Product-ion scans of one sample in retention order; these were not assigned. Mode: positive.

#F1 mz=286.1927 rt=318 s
  120.024 (8)
  144.089 (9)
  146.063 (16)
  147.073 (14)
  153.132 (7)
  158.061 (7)
  168.088 (8)
  172.086 (15)
  175.068 (48)
  176.070 (18)
  185.125 (7)
  186.058 (100)
  187.059 (11)
  188.070 (41)
  189.080 (11)
  198.102 (12)
  199.063 (7)
  200.074 (20)
  230.115 (7)
  256.165 (8)
  258.148 (8)
  270.185 (7)

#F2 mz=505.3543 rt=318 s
  95.086 (5)
  107.089 (5)
  109.105 (5)
  111.117 (6)
  135.119 (21)
  153.131 (100)
  154.134 (10)
  171.140 (45)

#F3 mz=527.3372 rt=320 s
  85.032 (6)
  167.081 (4)
  169.047 (20)
  187.060 (13)
  211.133 (57)
  212.129 (7)
  221.093 (6)
  245.116 (6)
  263.111 (4)
  357.193 (79)
  358.199 (15)
  381.265 (100)
  382.262 (22)

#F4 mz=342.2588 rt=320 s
  158.062 (17)
  159.071 (100)
  160.076 (20)
  162.055 (13)
  172.077 (47)
  173.084 (14)
  175.059 (7)
  176.077 (5)
  185.082 (12)
  186.097 (16)
  188.079 (17)
  198.087 (5)
  200.107 (13)
  225.115 (6)
  228.140 (9)
  230.127 (6)
  240.202 (5)
  244.136 (9)
  256.186 (9)
  258.148 (9)
  324.235 (23)
  325.228 (7)

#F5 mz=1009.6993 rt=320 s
  135.118 (10)
  153.131 (50)
  154.135 (7)
  171.141 (100)
  172.144 (10)
  189.152 (27)
  239.095 (6)
  275.113 (5)
  293.127 (7)
  341.273 (10)
  359.277 (11)

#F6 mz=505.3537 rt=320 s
  93.071 (6)
  97.065 (7)
  107.089 (6)
  109.104 (6)
  111.119 (7)
  135.120 (42)
  153.130 (100)
  154.135 (8)
  171.140 (48)
  172.142 (5)

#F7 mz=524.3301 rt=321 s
  153.130 (38)
  169.048 (30)
  171.142 (38)
  183.101 (10)
  187.055 (22)
  193.118 (10)
  211.132 (71)
  229.150 (13)
  258.148 (10)
  272.169 (11)
  324.144 (11)
  340.279 (12)
  355.123 (12)
  357.188 (100)
  358.196 (12)
  381.263 (79)
  382.283 (16)
  383.186 (11)
  391.162 (18)
  439.249 (10)
  504.406 (21)
  522.473 (11)

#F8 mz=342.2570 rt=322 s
  144.039 (7)
  156.048 (8)
  158.063 (16)
  159.070 (100)
  160.077 (13)
  162.056 (22)
  172.077 (68)
  173.081 (17)
  175.066 (27)
  176.069 (15)
  178.090 (7)
  184.079 (34)
  185.090 (13)
  186.093 (20)
  188.074 (17)
  200.110 (24)
  226.127 (9)
  242.156 (9)
  244.134 (10)
  256.145 (7)
  297.231 (8)
  324.233 (36)

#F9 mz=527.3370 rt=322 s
  95.093 (13)
  171.142 (10)
  179.138 (9)
  211.133 (88)
  212.144 (9)
  247.206 (8)
  260.169 (8)
  272.169 (9)
  286.172 (8)
  288.186 (10)
  289.199 (11)
  314.101 (8)
  315.182 (11)
  330.161 (11)
  357.192 (82)
  358.190 (23)
  369.278 (9)
  381.264 (100)
  382.269 (20)
  383.186 (9)
  400.278 (9)
  427.282 (10)

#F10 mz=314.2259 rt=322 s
  146.065 (31)
  147.067 (21)
  160.076 (14)
  165.068 (11)
  167.081 (9)
  170.096 (17)
  173.074 (10)
  174.056 (32)
  175.067 (100)
  184.078 (23)
  185.088 (12)
  186.061 (50)
  188.074 (64)
  189.085 (10)
  200.076 (21)
  201.073 (26)
  202.089 (10)
  209.096 (9)
  230.260 (10)
  245.100 (11)
  296.221 (13)
  312.231 (58)

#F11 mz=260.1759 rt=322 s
  146.062 (12)
  147.065 (27)
  158.069 (11)
  159.060 (13)
  165.060 (20)
  172.077 (10)
  175.063 (100)
  176.066 (45)
  186.055 (30)
  187.055 (14)
  188.074 (17)
  222.122 (16)
  258.159 (30)

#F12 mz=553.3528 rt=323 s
  107.090 (22)
  169.051 (14)
  172.077 (18)
  211.132 (100)
  212.130 (19)
  237.159 (17)
  242.118 (16)
  253.154 (14)
  260.169 (21)
  286.187 (17)
  302.186 (16)
  317.181 (17)
  357.194 (56)
  358.196 (19)
  379.290 (15)
  407.279 (91)
  408.296 (14)
  409.288 (13)
  410.300 (13)
  437.273 (16)
  540.486 (13)
  551.344 (53)

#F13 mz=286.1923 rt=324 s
  146.065 (15)
  147.071 (17)
  159.068 (5)
  160.071 (10)
  173.082 (8)
  175.067 (100)
  176.079 (6)
  184.077 (5)
  186.059 (95)
  187.054 (25)
  188.072 (26)
  189.083 (10)
  192.069 (5)
  195.125 (5)
  198.092 (8)
  200.069 (25)
  201.091 (8)
  202.090 (13)
  214.086 (10)
  216.103 (5)
  245.126 (5)
  284.337 (6)

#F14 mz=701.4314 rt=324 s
  169.050 (9)
  185.021 (6)
  211.137 (11)
  228.022 (6)
  239.160 (13)
  256.022 (7)
  297.100 (6)
  313.063 (6)
  315.110 (65)
  316.103 (11)
  333.119 (8)
  357.203 (9)
  407.336 (8)
  409.293 (100)
  410.302 (16)
  411.307 (6)
  503.248 (23)
  504.246 (11)
  505.279 (5)
  531.278 (27)
  555.348 (31)
  556.352 (11)

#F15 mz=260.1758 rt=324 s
  146.060 (16)
  147.068 (15)
  173.074 (5)
  175.066 (100)
  177.063 (7)
  186.061 (22)
  187.064 (9)
  188.068 (9)
  189.083 (8)
  214.084 (7)
  242.171 (9)
  258.167 (10)

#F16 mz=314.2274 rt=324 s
  95.086 (19)
  120.087 (21)
  130.071 (19)
  146.067 (30)
  147.065 (50)
  159.074 (91)
  172.081 (32)
  174.059 (55)
  175.064 (100)
  176.065 (18)
  184.074 (30)
  186.058 (38)
  188.074 (73)
  189.084 (19)
  192.835 (18)
  200.072 (21)
  202.090 (23)
  226.082 (23)
  245.106 (19)
  247.958 (20)
  284.288 (20)
  312.222 (43)

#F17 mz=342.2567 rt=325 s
  130.064 (32)
  146.062 (28)
  159.072 (42)
  172.086 (28)
  174.072 (31)
  175.008 (20)
  175.070 (100)
  184.080 (53)
  186.063 (42)
  187.177 (30)
  188.073 (61)
  189.083 (24)
  190.080 (22)
  198.095 (36)
  199.107 (27)
  201.073 (25)
  202.086 (22)
  231.132 (36)
  299.213 (23)
  324.224 (21)
  340.259 (29)

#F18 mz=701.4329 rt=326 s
  169.046 (11)
  211.134 (23)
  229.072 (5)
  245.042 (6)
  315.110 (73)
  316.109 (10)
  333.116 (14)
  357.186 (5)
  409.296 (100)
  410.296 (23)
  503.249 (26)
  504.249 (5)
  525.099 (4)
  555.352 (25)
  556.355 (4)
  572.282 (4)

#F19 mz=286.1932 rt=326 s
  146.064 (15)
  147.074 (17)
  148.040 (8)
  158.059 (5)
  159.071 (15)
  168.079 (5)
  172.061 (5)
  174.063 (9)
  175.065 (100)
  176.073 (22)
  186.058 (97)
  187.070 (7)
  188.075 (36)
  189.079 (6)
  200.071 (22)
  201.079 (6)
  202.093 (15)
  210.093 (7)
  214.089 (9)
  272.169 (6)
  284.209 (6)
  284.319 (5)

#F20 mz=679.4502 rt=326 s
  95.086 (9)
  97.073 (7)
  111.047 (7)
  135.120 (26)
  147.071 (9)
  153.056 (8)
  153.129 (100)
  157.054 (9)
  163.152 (73)
  171.067 (7)
  171.141 (85)
  172.143 (15)
  181.161 (99)
  189.153 (17)
  199.172 (79)
  200.176 (16)
  201.081 (8)
  217.181 (7)
  239.097 (18)
  257.104 (15)
  275.115 (13)
  293.129 (12)

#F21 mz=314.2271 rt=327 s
  81.071 (10)
  83.086 (9)
  130.071 (9)
  146.058 (17)
  147.031 (8)
  158.077 (9)
  174.052 (9)
  175.064 (100)
  176.067 (16)
  186.054 (49)
  188.071 (19)
  189.079 (12)
  192.075 (9)
  200.076 (9)
  202.087 (20)
  214.084 (8)
  226.092 (8)
  230.106 (8)
  237.120 (11)
  242.122 (8)
  270.175 (9)
  312.198 (17)

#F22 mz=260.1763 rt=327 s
  109.105 (10)
  133.054 (12)
  145.054 (14)
  147.075 (20)
  148.079 (14)
  153.029 (15)
  158.073 (10)
  172.078 (8)
  175.066 (100)
  176.065 (12)
  177.080 (13)
  186.054 (17)
  187.064 (10)
  188.077 (33)
  189.083 (12)
  190.084 (13)
  201.073 (12)
  204.021 (9)
  258.162 (32)

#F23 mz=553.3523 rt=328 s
  153.140 (7)
  161.137 (5)
  172.078 (5)
  187.059 (6)
  211.135 (49)
  224.122 (5)
  237.153 (6)
  238.171 (6)
  239.162 (7)
  242.126 (6)
  263.046 (6)
  269.107 (5)
  287.100 (6)
  357.190 (100)
  358.206 (8)
  385.223 (6)
  399.260 (6)
  407.275 (64)
  408.282 (18)
  409.295 (18)
  417.380 (8)
  437.221 (5)

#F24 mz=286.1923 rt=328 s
  130.064 (5)
  146.065 (18)
  147.070 (17)
  158.065 (7)
  159.067 (7)
  162.058 (11)
  171.059 (5)
  172.082 (7)
  174.061 (8)
  175.067 (100)
  176.067 (10)
  184.082 (7)
  186.059 (70)
  187.058 (18)
  188.074 (39)
  189.080 (6)
  198.093 (6)
  200.071 (28)
  201.076 (7)
  202.087 (24)
  203.090 (6)
  246.126 (5)

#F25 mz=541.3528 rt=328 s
  79.012 (20)
  193.136 (25)
  225.150 (31)
  227.109 (18)
  244.173 (19)
  260.170 (33)
  261.168 (21)
  265.190 (22)
  270.192 (18)
  287.111 (20)
  288.192 (24)
  292.199 (22)
  311.149 (18)
  340.343 (18)
  341.327 (20)
  357.194 (100)
  371.208 (53)
  395.281 (93)
  395.461 (19)
  396.266 (48)
  397.161 (20)
  539.347 (33)

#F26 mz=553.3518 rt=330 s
  124.094 (8)
  160.071 (7)
  169.045 (13)
  181.166 (6)
  187.066 (9)
  211.135 (60)
  226.092 (5)
  239.162 (12)
  256.125 (6)
  296.112 (6)
  301.135 (6)
  309.196 (7)
  317.114 (6)
  357.192 (100)
  358.196 (21)
  385.223 (9)
  407.275 (91)
  408.287 (13)
  409.294 (18)
  442.501 (6)
  510.725 (6)
  537.336 (12)

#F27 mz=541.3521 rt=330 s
  187.055 (24)
  191.025 (10)
  200.893 (12)
  211.139 (68)
  225.148 (39)
  260.163 (22)
  270.191 (15)
  283.264 (22)
  286.177 (22)
  296.200 (11)
  340.323 (21)
  341.209 (11)
  341.318 (13)
  357.192 (44)
  371.206 (61)
  391.163 (12)
  392.753 (16)
  395.274 (100)
  396.276 (31)
  397.288 (20)
  409.191 (11)
  423.405 (11)

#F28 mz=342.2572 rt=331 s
  97.067 (19)
  130.064 (21)
  155.079 (14)
  159.065 (33)
  162.061 (12)
  167.089 (13)
  172.075 (35)
  175.069 (100)
  183.067 (20)
  187.059 (24)
  188.074 (50)
  198.095 (29)
  202.087 (18)
  203.085 (18)
  210.093 (19)
  216.103 (14)
  226.130 (25)
  228.099 (16)
  239.195 (15)
  285.160 (14)
  301.135 (38)
  340.259 (47)

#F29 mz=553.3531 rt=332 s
  169.048 (5)
  171.142 (5)
  211.136 (67)
  239.166 (6)
  265.107 (6)
  268.167 (6)
  270.185 (6)
  271.138 (6)
  277.059 (5)
  286.183 (9)
  286.722 (9)
  297.225 (5)
  324.236 (6)
  329.141 (5)
  357.193 (100)
  358.191 (12)
  383.191 (7)
  385.219 (10)
  407.278 (85)
  408.285 (13)
  409.300 (24)
  544.897 (9)

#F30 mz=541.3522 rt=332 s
  181.097 (11)
  211.130 (28)
  225.151 (56)
  244.180 (23)
  258.159 (21)
  283.268 (14)
  284.178 (11)
  285.192 (11)
  286.185 (28)
  288.145 (13)
  338.166 (14)
  340.329 (15)
  343.193 (15)
  353.204 (11)
  357.193 (50)
  358.194 (24)
  371.207 (33)
  394.159 (10)
  395.279 (100)
  411.192 (20)
  538.356 (13)
  539.362 (10)

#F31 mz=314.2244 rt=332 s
  118.070 (18)
  134.056 (27)
  146.062 (17)
  147.073 (25)
  159.073 (30)
  162.061 (18)
  172.078 (19)
  174.056 (31)
  175.064 (100)
  176.076 (22)
  186.057 (65)
  187.058 (18)
  188.073 (58)
  189.074 (30)
  200.071 (36)
  213.125 (20)
  213.218 (20)
  221.117 (18)
  232.131 (18)
  244.180 (19)
  270.196 (17)
  311.239 (20)

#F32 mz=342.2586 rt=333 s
  130.074 (22)
  144.081 (22)
  146.054 (26)
  147.073 (23)
  159.079 (45)
  172.076 (100)
  175.065 (94)
  184.086 (20)
  185.082 (23)
  186.092 (21)
  188.075 (64)
  189.101 (33)
  198.093 (66)
  203.085 (25)
  210.111 (21)
  214.091 (18)
  217.098 (25)
  221.069 (22)
  230.116 (25)
  267.166 (29)
  322.196 (28)
  340.273 (40)

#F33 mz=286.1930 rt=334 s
  120.073 (8)
  146.062 (44)
  147.070 (22)
  158.061 (17)
  159.073 (45)
  162.055 (13)
  172.079 (21)
  174.055 (26)
  175.065 (75)
  176.072 (14)
  186.060 (100)
  187.058 (17)
  188.075 (58)
  189.076 (23)
  200.076 (12)
  202.087 (26)
  214.159 (8)
  215.092 (10)
  226.130 (8)
  233.123 (8)
  270.191 (8)
  284.329 (16)

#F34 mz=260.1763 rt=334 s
  117.061 (7)
  146.065 (26)
  147.068 (7)
  159.097 (9)
  175.066 (100)
  176.087 (11)
  186.059 (8)
  188.076 (13)
  189.083 (16)
  200.116 (8)

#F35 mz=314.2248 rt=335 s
  121.053 (19)
  128.991 (15)
  141.022 (19)
  146.066 (14)
  159.071 (25)
  161.056 (15)
  174.061 (18)
  175.064 (100)
  176.067 (14)
  181.097 (14)
  186.056 (45)
  187.064 (30)
  188.072 (41)
  192.066 (19)
  202.090 (18)
  204.960 (19)
  207.055 (22)
  212.065 (23)
  254.170 (20)
  296.332 (23)
  297.199 (16)
  312.204 (24)

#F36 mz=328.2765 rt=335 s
  116.992 (4)
  159.070 (37)
  172.080 (38)
  173.085 (7)
  184.075 (24)
  185.087 (18)
  189.908 (4)
  198.093 (7)
  203.066 (4)
  326.251 (100)

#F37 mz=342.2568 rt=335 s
  132.085 (30)
  146.067 (26)
  147.057 (48)
  158.061 (75)
  160.072 (34)
  174.059 (65)
  175.065 (73)
  176.072 (70)
  177.071 (24)
  184.077 (52)
  186.057 (45)
  187.073 (35)
  198.094 (72)
  200.084 (60)
  212.065 (37)
  214.084 (25)
  254.150 (31)
  258.159 (31)
  268.173 (26)
  282.279 (31)
  339.222 (26)
  340.256 (100)

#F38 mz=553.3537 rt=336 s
  138.140 (5)
  169.050 (8)
  187.060 (8)
  211.134 (95)
  212.135 (7)
  229.143 (6)
  239.159 (11)
  263.040 (6)
  313.089 (8)
  317.136 (5)
  329.142 (7)
  339.186 (6)
  357.190 (100)
  358.191 (11)
  407.280 (85)
  408.285 (22)
  409.177 (5)
  409.289 (10)
  437.234 (6)
  536.325 (4)

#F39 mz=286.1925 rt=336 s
  142.068 (5)
  146.059 (8)
  147.069 (6)
  154.064 (5)
  162.061 (4)
  175.066 (100)
  176.078 (7)
  184.077 (8)
  186.058 (60)
  187.085 (6)
  188.074 (18)
  189.083 (7)
  200.074 (6)
  202.086 (11)
  203.084 (5)
  284.179 (4)

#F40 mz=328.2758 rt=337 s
  97.061 (8)
  157.021 (7)
  158.093 (7)
  159.069 (28)
  160.087 (7)
  172.078 (18)
  175.087 (9)
  184.082 (28)
  185.084 (32)
  186.100 (11)
  204.067 (7)
  209.091 (10)
  219.168 (7)
  221.114 (12)
  227.103 (6)
  245.114 (10)
  249.139 (7)
  271.126 (10)
  284.213 (7)
  289.134 (7)
  325.368 (10)
  326.252 (100)

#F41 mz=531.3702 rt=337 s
  81.071 (9)
  93.071 (9)
  95.088 (22)
  97.064 (6)
  107.090 (7)
  119.088 (10)
  133.103 (4)
  135.119 (34)
  137.134 (34)
  138.138 (8)
  153.131 (100)
  154.132 (20)
  155.145 (6)
  161.135 (46)
  162.143 (5)
  163.153 (7)
  171.140 (77)
  179.145 (42)
  180.149 (8)
  181.159 (24)
  199.173 (7)
  511.347 (6)

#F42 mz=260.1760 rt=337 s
  93.065 (4)
  109.098 (4)
  120.094 (6)
  143.065 (9)
  146.058 (9)
  175.067 (100)
  176.065 (8)
  177.071 (8)
  186.060 (16)
  188.072 (15)
  190.127 (7)
  202.096 (6)
  258.155 (7)

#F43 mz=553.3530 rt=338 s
  95.086 (6)
  163.150 (11)
  169.052 (9)
  187.062 (8)
  209.087 (7)
  211.133 (44)
  212.132 (7)
  213.136 (6)
  239.162 (24)
  304.673 (6)
  313.102 (24)
  317.113 (7)
  357.187 (100)
  358.189 (6)
  383.201 (15)
  385.217 (22)
  407.273 (66)
  408.270 (13)
  409.296 (70)
  409.471 (7)
  410.295 (9)
  437.222 (7)

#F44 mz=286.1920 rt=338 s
  97.954 (6)
  119.076 (5)
  120.045 (6)
  146.059 (12)
  147.067 (18)
  159.067 (6)
  160.063 (7)
  173.082 (5)
  174.059 (13)
  175.065 (100)
  176.066 (6)
  177.071 (6)
  184.079 (11)
  186.060 (77)
  187.061 (6)
  188.072 (20)
  189.077 (7)
  200.072 (7)
  201.088 (10)
  202.094 (7)
  238.122 (6)
  273.211 (5)

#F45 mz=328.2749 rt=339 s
  159.071 (19)
  172.076 (12)
  184.079 (16)
  185.083 (10)
  186.094 (7)
  198.098 (4)
  245.106 (7)
  326.249 (100)

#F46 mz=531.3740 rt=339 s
  81.068 (6)
  93.071 (8)
  95.088 (13)
  97.073 (9)
  111.119 (17)
  119.085 (9)
  133.101 (5)
  135.118 (36)
  137.135 (26)
  143.103 (5)
  153.131 (100)
  154.132 (8)
  155.148 (7)
  161.136 (34)
  163.153 (48)
  164.170 (5)
  171.142 (58)
  179.144 (23)
  181.161 (47)
  199.172 (34)
  265.148 (5)
  511.329 (7)

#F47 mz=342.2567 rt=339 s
  134.063 (26)
  147.065 (24)
  153.132 (30)
  154.072 (26)
  159.070 (100)
  168.074 (41)
  172.074 (38)
  175.065 (76)
  176.076 (26)
  184.077 (32)
  186.062 (74)
  188.079 (33)
  189.078 (27)
  214.084 (26)
  240.152 (39)
  254.159 (24)
  309.980 (21)
  324.224 (21)
  326.258 (21)
  340.229 (71)

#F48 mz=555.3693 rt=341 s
  169.049 (12)
  187.062 (9)
  188.059 (6)
  211.134 (46)
  212.129 (5)
  237.149 (14)
  239.161 (11)
  240.176 (6)
  313.108 (7)
  329.270 (5)
  357.192 (100)
  358.198 (9)
  383.204 (13)
  385.221 (22)
  407.274 (18)
  409.293 (97)
  410.293 (15)
  411.209 (8)
  413.209 (5)
  465.253 (7)
  536.336 (7)
  553.332 (18)

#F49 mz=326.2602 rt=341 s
  95.074 (6)
  145.054 (6)
  159.071 (100)
  160.071 (7)
  167.040 (6)
  168.079 (11)
  172.079 (38)
  173.089 (10)
  184.078 (86)
  185.086 (42)
  186.089 (16)
  195.108 (6)
  198.091 (20)
  199.098 (8)
  203.030 (6)
  212.111 (7)
  214.126 (7)
  217.172 (6)
  228.128 (8)
  238.122 (6)
  253.195 (6)
  273.135 (11)

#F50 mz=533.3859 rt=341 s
  95.088 (8)
  97.073 (5)
  107.087 (7)
  109.103 (7)
  111.086 (10)
  115.083 (5)
  121.101 (5)
  123.121 (6)
  135.119 (23)
  139.111 (5)
  153.132 (100)
  154.133 (14)
  163.149 (71)
  164.151 (6)
  171.140 (47)
  172.146 (5)
  181.162 (58)
  182.168 (16)
  189.153 (4)
  199.173 (44)
  200.172 (5)

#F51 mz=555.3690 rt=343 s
  169.052 (7)
  187.062 (9)
  211.133 (52)
  239.165 (32)
  240.170 (6)
  299.125 (5)
  313.101 (12)
  357.194 (51)
  358.198 (8)
  385.219 (20)
  409.296 (100)
  410.296 (17)
  411.213 (5)
  423.198 (5)
  426.229 (6)
  437.221 (5)
  451.240 (5)
  553.350 (7)

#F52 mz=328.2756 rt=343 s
  116.978 (13)
  145.055 (9)
  146.062 (13)
  157.165 (9)
  159.074 (100)
  171.034 (12)
  172.080 (16)
  173.093 (12)
  174.082 (10)
  181.046 (11)
  184.077 (20)
  185.094 (11)
  190.040 (10)
  198.093 (9)
  214.122 (11)
  237.110 (9)
  245.102 (9)
  256.157 (11)
  273.148 (9)
  291.143 (11)
  326.252 (82)
  326.389 (23)

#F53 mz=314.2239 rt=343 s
  102.950 (16)
  133.053 (20)
  146.062 (28)
  147.071 (57)
  174.059 (34)
  175.069 (100)
  176.055 (23)
  180.181 (17)
  183.067 (16)
  184.086 (17)
  186.054 (33)
  187.073 (27)
  188.069 (38)
  189.079 (22)
  198.093 (16)
  200.078 (31)
  201.019 (22)
  202.090 (36)
  227.099 (21)
  286.237 (16)
  296.211 (22)
  296.354 (31)

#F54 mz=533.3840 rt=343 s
  83.085 (7)
  93.071 (7)
  95.087 (4)
  97.062 (6)
  99.080 (5)
  107.090 (12)
  111.116 (7)
  121.106 (5)
  135.118 (16)
  136.123 (8)
  139.114 (4)
  153.131 (100)
  154.132 (7)
  163.150 (54)
  164.154 (14)
  171.141 (53)
  181.161 (69)
  182.166 (7)
  199.173 (42)

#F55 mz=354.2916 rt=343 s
  123.003 (11)
  159.068 (37)
  160.992 (13)
  172.078 (100)
  173.083 (12)
  174.090 (10)
  185.089 (20)
  189.008 (12)
  197.080 (11)
  198.093 (7)
  199.108 (7)
  272.169 (7)
  352.268 (39)

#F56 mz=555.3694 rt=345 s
  185.125 (4)
  187.061 (8)
  211.134 (59)
  219.018 (7)
  239.165 (28)
  270.177 (5)
  313.106 (8)
  354.343 (5)
  357.191 (76)
  358.195 (6)
  385.219 (34)
  386.225 (5)
  409.297 (100)
  410.298 (26)
  412.210 (4)
  535.334 (4)
  537.344 (5)

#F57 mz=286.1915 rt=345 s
  105.075 (8)
  130.064 (8)
  140.047 (9)
  146.063 (47)
  147.076 (16)
  159.071 (19)
  172.078 (16)
  174.053 (18)
  175.066 (100)
  177.055 (9)
  186.060 (95)
  187.059 (36)
  188.074 (26)
  192.075 (8)
  198.096 (8)
  200.102 (13)
  202.091 (27)
  214.088 (9)
  217.107 (10)
  242.140 (10)
  270.185 (11)
  284.199 (8)

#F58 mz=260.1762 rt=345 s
  104.052 (14)
  147.073 (12)
  162.055 (40)
  175.064 (100)
  175.146 (20)
  176.070 (29)
  184.086 (11)
  186.057 (39)
  190.084 (15)
  201.109 (11)
  244.176 (37)
  258.148 (15)

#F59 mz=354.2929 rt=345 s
  132.086 (23)
  158.061 (15)
  159.072 (72)
  160.079 (14)
  171.034 (16)
  172.082 (100)
  173.082 (20)
  184.086 (41)
  186.093 (37)
  188.077 (19)
  226.130 (15)
  240.143 (16)
  267.062 (17)
  352.256 (62)

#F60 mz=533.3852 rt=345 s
  83.083 (7)
  86.069 (4)
  93.071 (4)
  97.067 (10)
  107.085 (9)
  121.102 (10)
  125.102 (4)
  135.120 (45)
  139.116 (4)
  153.131 (100)
  154.134 (13)
  157.157 (4)
  163.151 (88)
  171.141 (46)
  181.161 (82)
  182.167 (6)
  199.172 (47)
  200.176 (8)

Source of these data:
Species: Pseudomonas aeruginosa
Mass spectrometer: microTOF LC
Preparation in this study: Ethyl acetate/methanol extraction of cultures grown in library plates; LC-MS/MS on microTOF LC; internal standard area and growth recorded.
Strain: PA14
Genotype: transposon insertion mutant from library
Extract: ethyl acetate/methanol
Title: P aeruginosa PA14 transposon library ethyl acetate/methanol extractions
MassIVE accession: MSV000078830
